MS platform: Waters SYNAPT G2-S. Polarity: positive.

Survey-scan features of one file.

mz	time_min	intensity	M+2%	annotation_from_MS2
240.0536	8.69	3.9e4	-
162.1125	8.69	2.6e4	-
334.0926	8.69	1.6e4	-
307.0433	8.69	1.6e4	-
263.0734	8.69	1.3e4	-
220.1176	8.69	1.1e4	-
134.0813	8.69	1.0e4	-
316.1359	8.69	1.0e4	-
391.1005	8.69	1.0e4	-
389.1307	8.69	9.9e3	-
380.0945	8.75	4.3e5	8
364.1208	8.75	2.7e5	-	C12H23NNaO10+
262.1283	8.75	9.9e4	-
202.0686	8.75	6.2e4	-
277.0891	8.75	4.2e4	-
216.1231	8.75	3.6e4	-
143.0315	8.75	2.8e4	-
158.1288	8.75	2.8e4	-
241.1545	8.75	1.9e4	-
260.0529	8.75	1.7e4	-
244.0786	8.75	1.7e4	-
260.1965	8.75	1.2e4	-
116.0707	8.75	9.4e3	-
162.0761	8.75	9.3e3	-
204.1343	8.83	4.2e5	1
516.3119	8.83	1.0e5	-
757.4059	8.83	7.2e4	-
157.0972	8.83	5.6e4	-
288.2020	8.83	2.2e4	-
326.1237	8.83	1.3e4	-
457.1672	8.89	6.3e5	-
252.0774	8.89	8.6e4	-
184.0903	8.89	8.4e4	-
310.1150	8.89	4.9e4	9
398.0939	8.89	4.3e4	-
326.1102	8.89	4.3e4	-
354.1046	8.89	1.7e4	-
413.1778	8.89	1.5e4	-
686.2538	8.89	1.4e4	-
208.0879	8.89	9.6e3	-
186.1060	8.95	2.8e6	3
230.0958	8.95	1.3e6	4	C9H16N3O2S+
497.1376	8.95	4.9e5	15
459.1819	8.95	4.8e5	-
127.0326	8.95	4.5e5	3
268.0515	8.95	3.4e5	10
481.1644	8.95	2.4e5	-
495.1227	8.95	1.8e5	-
176.1282	8.95	1.3e5	-
479.1489	8.95	6.9e4	-
164.9884	8.95	4.2e4	10
180.9833	8.95	2.0e4	-
297.1437	8.95	1.9e4	-
436.0496	8.95	1.4e4	-
224.0616	8.95	1.4e4	14
229.0874	8.95	1.4e4	-
245.1081	8.95	1.2e4	-
203.1390	9.04	3.6e5	-
245.1605	9.04	8.3e4	-
144.0654	9.04	1.7e4	-
160.0970	9.10	2.0e5	-
100.0759	9.10	2.5e4	-
758.2189	9.10	1.3e4	58
832.2379	9.10	9.8e3	75
283.0621	9.18	3.0e4	-
306.0073	9.18	1.2e4	-
270.0639	9.24	1.6e5	4
252.0535	9.24	8.7e4	-
290.0092	9.24	6.2e4	12
326.0302	9.24	6.1e4	-
241.9885	9.24	2.7e4	-
510.1933	9.24	2.7e4	-
201.9336	9.24	1.8e4	-
204.0324	9.24	1.7e4	-
143.0817	9.24	1.4e4	-
138.0219	9.24	1.2e4	-
241.0947	9.32	2.2e4	-
782.7761	9.32	9.9e3	-
190.8910	9.38	9.3e3	-
363.9860	9.44	7.8e5	17
243.9441	9.44	1.8e5	-
689.0075	9.44	6.9e4	-
308.0195	9.44	4.6e4	-
281.8997	9.44	4.2e4	-
461.9619	9.44	3.7e4	-
245.9418	9.44	2.9e4	-
126.0221	9.44	2.0e4	-
163.9778	9.44	1.2e4	-
168.0325	9.44	1.1e4	-
234.0429	9.44	1.0e4	-
195.9772	9.53	9.4e4	-
469.0952	9.59	1.4e5	-
507.0505	9.59	4.5e4	-
176.8754	9.67	1.1e6	20
165.9668	9.67	2.6e5	-
136.9403	9.67	1.4e5	-
234.9171	9.67	8.3e4	-
334.8919	9.67	2.3e4	-
138.9384	9.67	1.7e4	-
764.7368	9.67	1.7e4	-
